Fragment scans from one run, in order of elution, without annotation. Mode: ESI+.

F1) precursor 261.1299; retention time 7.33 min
strong (>30%): 261.1297
medium (5-30%): 225.1510 134.9989 235.1578 84.9603
weak (<5%): 243.1235 215.1628

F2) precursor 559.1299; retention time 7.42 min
strong (>30%): 559.1302
medium (5-30%): 282.2751 281.2933
weak (<5%): 356.0696 225.0675 359.6542 514.0156 544.3375 363.0276 287.0006 373.1028 303.1888 357.0051 200.2373 207.0330 431.0810 448.2699 232.9082 301.0696 432.1387 146.9708 225.0442 295.1484 343.0236 312.3058 366.1229 557.2037 283.2747

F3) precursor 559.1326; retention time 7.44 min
strong (>30%): 559.1345
medium (5-30%): 373.0978 371.0995 281.3108 556.4155 359.0639
weak (<5%): 287.0069 331.0391 282.2785 379.9511 101.0659 498.0040 355.0785 295.1452 388.2252 286.2484 173.0799 224.0628 279.1571 182.9946 318.8981 325.0032 266.0249 210.0090 313.2340 346.2344 369.1462 426.2195

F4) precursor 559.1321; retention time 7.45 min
strong (>30%): 559.1318
medium (5-30%): 372.1005 301.0600 373.0949 281.2947
weak (<5%): 225.0574 557.0659 282.2671 285.1342 299.0270 375.0939 273.1934 358.0671 284.9966 300.0616 356.0832 223.0646 199.1231 265.0249 268.9959 371.0815 319.1009 209.1473 556.2957 297.0796 374.1024 209.0364 229.2225

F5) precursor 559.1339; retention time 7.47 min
strong (>30%): 559.1292
medium (5-30%): 373.0957 223.0658 225.0450 282.2804 225.0895 307.0954 357.0817 199.1242 171.0345 218.9752 301.0637 357.1460 493.0181 307.1702 556.3879 210.1042 225.0652 279.9962 282.3135 557.2772 249.0017 289.1229 184.1806 267.1630 341.1216 375.1162 393.2126

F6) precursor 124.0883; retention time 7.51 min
strong (>30%): 124.0869
medium (5-30%): 114.9626

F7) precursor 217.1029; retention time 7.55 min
strong (>30%): 217.1029
medium (5-30%): 158.1440 157.0273 192.0469 105.0646
weak (<5%): 175.9720

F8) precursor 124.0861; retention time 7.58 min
strong (>30%): 124.0881
medium (5-30%): 115.9631 99.9469 115.9489 114.9603 113.9606 101.9465

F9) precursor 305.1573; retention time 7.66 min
strong (>30%): 305.1567
medium (5-30%): 147.1167 303.1114 245.0532 303.1791 258.1113 265.7828

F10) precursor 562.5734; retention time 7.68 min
strong (>30%): 282.2873 281.3020 84.0939 254.0638 514.8492 463.3160 549.1598 480.1655 509.7370 467.9165 559.4454 233.1536 461.2726 544.2828
medium (5-30%): 276.9506 447.2813 501.2220 520.3093 123.0798 239.0860 283.2655 351.1754

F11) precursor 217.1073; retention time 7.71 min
strong (>30%): 217.1048
medium (5-30%): 183.1217
weak (<5%): 153.9405 174.9393

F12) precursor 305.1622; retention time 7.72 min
strong (>30%): 303.1729 80.9416 248.1223 285.1898 147.1187 200.8601

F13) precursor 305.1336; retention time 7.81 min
strong (>30%): 303.1364
medium (5-30%): 148.0789 161.0739 218.8583 243.1134

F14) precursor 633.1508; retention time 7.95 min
strong (>30%): 633.1498
medium (5-30%): 224.0701 223.0609 266.9995 357.0706 373.0940 503.3928 299.0823 301.0609 207.9989 361.0213 615.7305 285.0115 627.8894 241.1345 369.2150
weak (<5%): 441.2162 208.0426 446.1207 189.1274 302.0562 347.0743 187.0863 203.0244 109.0974 335.1697 375.0894 537.4681

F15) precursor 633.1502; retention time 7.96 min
strong (>30%): 633.1517
medium (5-30%): 357.0685 223.0598 225.0587 445.1118 299.0845 373.1052 298.0854
weak (<5%): 299.0589 371.1017 268.0104 372.1035 281.0501 564.2152 302.0706 411.1455 350.1721 287.0016 358.0712 446.1142 631.4861 161.1234 631.3389 153.0539 631.5903 325.9881 434.3254 167.1068

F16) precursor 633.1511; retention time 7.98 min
strong (>30%): 633.1483
medium (5-30%): 372.1056 447.1172 374.0930 373.0976 267.0057
weak (<5%): 371.1007 358.0711 224.0639 225.0590 223.0647 298.0838 227.0414 276.1511 299.1508 282.0548 432.0905 284.0554 375.0942 419.8742 211.0376 299.0861 289.1666 210.9912 243.0199 356.0679 387.1903 243.1229

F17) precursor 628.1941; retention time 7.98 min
strong (>30%): 371.1021 445.1231 372.0988 223.0639 355.0687 373.0998
medium (5-30%): 356.0733 625.0402 225.0448 281.0483 299.0620 357.0506 285.0104 266.9963 207.0311 446.1207 149.0483 359.0326 191.0072 297.0774 283.0331 389.0893 298.0870 480.9586 429.0827 245.9361 209.0127 224.0584

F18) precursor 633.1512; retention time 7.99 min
strong (>30%): 633.1520
medium (5-30%): 357.0786 283.0567 373.0758 373.0986 285.0088 223.0726 224.0623 356.0786 355.0668 269.9899 299.0596 631.3597 241.0948 311.1492
weak (<5%): 225.0762 467.2860 299.0867 217.1049 267.9994 270.9701 615.3577 445.1134 615.5060 205.0535 225.0471 359.0562 374.1014

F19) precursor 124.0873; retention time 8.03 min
strong (>30%): 124.0864
weak (<5%): 83.0609

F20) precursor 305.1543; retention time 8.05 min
strong (>30%): 305.1580
medium (5-30%): 107.0849 183.0204
weak (<5%): 228.9784 247.0907 246.8839

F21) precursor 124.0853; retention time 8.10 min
strong (>30%): 124.0863
weak (<5%): 84.0557

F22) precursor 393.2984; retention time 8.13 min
strong (>30%): 393.2998
medium (5-30%): 391.2133 187.1635 276.1127 276.9361 221.0559
weak (<5%): 310.9619 130.0994 193.0831 285.2760 153.0475 184.8900 242.8438 274.9669 300.0803 390.7028 151.0949 209.0706

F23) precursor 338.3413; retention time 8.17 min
strong (>30%): 338.3433
medium (5-30%): 81.0747 321.3145 310.9054 321.2841 279.1241 111.1181 205.0781 253.0455 149.1317 181.1600 187.1083 308.8936 322.1618 336.1534 237.0723 303.3026 183.9461
weak (<5%): 294.7369 336.1931

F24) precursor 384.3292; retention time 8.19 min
strong (>30%): 384.3279
medium (5-30%): 83.0839 381.0145 217.8609 224.9915 222.8347 142.1303 181.0784 173.0329 195.8809 338.3423

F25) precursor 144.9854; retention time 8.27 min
strong (>30%): 121.9651
medium (5-30%): 131.9571 123.9616 144.9829 121.9214 132.9649

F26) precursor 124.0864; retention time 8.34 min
strong (>30%): 124.0877
medium (5-30%): 123.0914
weak (<5%): 124.0370 123.0564

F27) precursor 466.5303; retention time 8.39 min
strong (>30%): 466.5320
medium (5-30%): 370.7765 324.8087 426.8679 306.2453 309.1627 442.3255 447.2392 265.1388 315.9528 185.8865 348.9245 385.2089 464.9877 416.7936 441.3233 464.1630 411.0380 463.2966
weak (<5%): 125.0978

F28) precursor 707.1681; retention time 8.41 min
strong (>30%): 707.1716
medium (5-30%): 372.0997 431.0791 225.0420 373.0987 285.0099 356.0675 705.3716 429.0979 447.1157 704.6100 421.2170 219.0646 203.0562 140.0812 175.0977 303.0291 704.0956 163.1100
weak (<5%): 568.1486 705.0929 116.0669 184.0770 299.0772 618.3109 705.6135 703.5920 190.9997

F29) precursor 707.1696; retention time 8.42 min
strong (>30%): 707.1695
medium (5-30%): 373.0913 371.1153 704.6291 207.0204 705.6373 356.0710 431.0868 267.0028 447.1081
weak (<5%): 224.0640 298.0782 225.0449 198.1888 704.4449 429.0885 446.1167 248.9531 521.1282 669.4800 463.2562 540.8698 430.0970 673.0923 299.0856 590.5136 239.0694 249.0860

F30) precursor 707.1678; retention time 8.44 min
strong (>30%): 707.1693
medium (5-30%): 283.0441 357.0690 371.1084 223.0675 373.0820 447.1205 705.6443 226.0411 356.0794 355.0681
weak (<5%): 432.0860 266.9943 337.1208 704.6188 299.0680 425.1104 705.3818 358.0746 449.0981 169.0315 190.9840 150.0673 197.0224 535.2919 195.0915 310.3182 372.0977

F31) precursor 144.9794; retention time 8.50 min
strong (>30%): 121.9647 131.9624 144.9812
medium (5-30%): 123.9617 132.9606 122.9633

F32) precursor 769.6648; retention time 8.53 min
strong (>30%): 178.9947 210.9899 184.0707 175.1244 767.7682 233.1722 180.9944 214.9838 361.1564 228.9982 166.1290 269.8674
medium (5-30%): 194.9951 89.0600 195.1506 262.2033 342.7610 186.1243 223.0882 281.1041 244.1624 213.0095 313.2200 732.5454 162.9066 312.1077 622.8676 81.0251

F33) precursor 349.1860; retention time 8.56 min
strong (>30%): 349.1830
medium (5-30%): 148.1126 253.1458 165.1190 347.1682 303.9501 267.1372 124.0524 227.2041 237.1071 280.1811 331.2544
weak (<5%): 331.1326

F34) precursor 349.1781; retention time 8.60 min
strong (>30%): 289.0513 119.0457 235.1001 292.0437 347.2991 165.0836 294.0759 333.1905 227.9949 333.3001 347.2607

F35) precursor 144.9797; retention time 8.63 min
strong (>30%): 121.9657 131.9608 144.9825
medium (5-30%): 98.9511

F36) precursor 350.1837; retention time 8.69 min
strong (>30%): 350.1836 251.1338 291.2036 216.9170 228.8895
medium (5-30%): 239.0772 293.1751 256.8945

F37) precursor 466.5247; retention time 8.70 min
strong (>30%): 128.0821 348.0519 95.0853 283.0434 383.1063 108.0781 296.1198 340.2926 209.0771 250.0791 109.0642 203.0564 128.0568 239.1062 361.1490

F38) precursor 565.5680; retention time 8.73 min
strong (>30%): 565.5695 282.2825 310.3111 299.3052
medium (5-30%): 309.3286 311.3159 562.5695 300.3135 155.1038 253.1041 563.4431 281.2969 252.1285 125.0779 284.8029 263.1194 301.1315 369.7196 168.0381 563.3914 387.1624 562.3886 309.1671 309.2549 327.3421 563.5791 283.2725 296.0621

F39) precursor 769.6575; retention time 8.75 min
strong (>30%): 197.0116 179.0004 195.8048 233.1749 214.9891 194.9978 215.1384 99.0800 217.0757 767.8155 599.3257 108.0877 213.0012 164.9820 180.9853 198.0207
medium (5-30%): 331.2324 262.2067 309.2046 449.2870 210.9935 679.4843 101.0963 181.0123 255.1603 283.0781 467.8015 723.9680

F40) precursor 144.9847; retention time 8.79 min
strong (>30%): 121.9658 131.9605
medium (5-30%): 144.9847 123.9616
weak (<5%): 121.9171 133.9592

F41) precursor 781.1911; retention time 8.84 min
strong (>30%): 781.1879
medium (5-30%): 186.1242 117.0886 373.0857 87.0447 446.1209 298.0877 233.1759 738.4825 357.0793 267.1640 299.0623 447.1274 196.1500 175.1323 612.4407 777.2350 224.0594 779.5358 538.9862 223.0617 609.3765 225.0443 416.9526 248.9021 481.2498 695.0028 176.1286

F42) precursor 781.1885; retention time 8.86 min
strong (>30%): 781.1871
medium (5-30%): 493.1188 374.0838 372.0890 265.1730 355.0853 193.0553 351.0547 670.4516 743.5018 221.1228 362.9797 362.0218 505.0992 262.1921 374.2375 503.1089 175.1345 261.1331 447.0940 258.1118 500.0564 115.0814 107.0851 147.0445 163.9089 193.0849 269.0038

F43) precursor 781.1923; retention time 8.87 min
strong (>30%): 781.1907
medium (5-30%): 445.1172 175.1317 355.0745 243.1626 447.1357 359.0186 637.3740 233.1743 738.7482 176.1391 191.1784 427.2915 108.0886 224.1655 266.0291 316.2079 759.6039 149.0472 282.0632 299.0586 322.2340 495.2849 767.4878 779.2399 207.0269 777.4758 124.0812

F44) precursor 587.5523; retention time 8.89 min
strong (>30%): 587.5498 586.0491
medium (5-30%): 558.0210 80.9559 531.2415 89.0576 455.9805 242.8843 525.3548 140.0080 281.1005
weak (<5%): 573.6570 225.9388 282.2745 585.4670 468.7083 289.9412 309.3184 349.2103 367.2039 421.1474 435.2133 471.0704 181.0844 266.9887 281.2943 431.2948 476.9998

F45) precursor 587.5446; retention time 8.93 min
strong (>30%): 586.0374 558.0286
medium (5-30%): 281.0015 248.0061 311.3197 325.0050 283.1271 135.0066 310.3253 191.0936 281.2981 476.0007 557.9300 584.4196 259.0339 379.7364 454.2406 585.0806 80.9449 284.8246 293.0641 305.1399 347.1768 226.9707 346.7840 403.2938 111.0463 321.2560

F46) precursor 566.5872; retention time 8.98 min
strong (>30%): 310.3120 282.2782
medium (5-30%): 283.2859 311.3108 309.3295 327.3422 281.2946 299.3042 328.3377 300.3099 312.3168 563.3720
weak (<5%): 563.5579 298.9347 564.5907 182.1526 411.1684 284.2739

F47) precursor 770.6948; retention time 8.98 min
strong (>30%): 194.9977 178.9998 770.6871 213.0002 137.1062 197.0104 210.9920 228.9983 164.9880 757.4970
medium (5-30%): 166.9837 180.0101 115.0742 233.1967 195.8043 768.0785 176.1104 198.9863 87.0334 564.3554 138.9061 767.7639 180.9790 176.9827 250.0628 196.9723 533.0045 542.5482

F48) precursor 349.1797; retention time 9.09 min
strong (>30%): 349.1834
medium (5-30%): 241.0060 347.0933 333.2382 151.0944 270.1014
weak (<5%): 123.0766 347.2127 99.0644

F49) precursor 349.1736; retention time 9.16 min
strong (>30%): 241.0187 347.1596 120.9852 171.0639 181.9505 301.0885 319.0215 136.0820 161.0490 270.1734

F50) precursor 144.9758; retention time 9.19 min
strong (>30%): 121.9655 131.9607
weak (<5%): 98.9500 88.0752

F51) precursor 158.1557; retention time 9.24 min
strong (>30%): 158.1525
medium (5-30%): 115.1205 129.0797 135.9791 144.0959 114.0879

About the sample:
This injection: a blank or control run
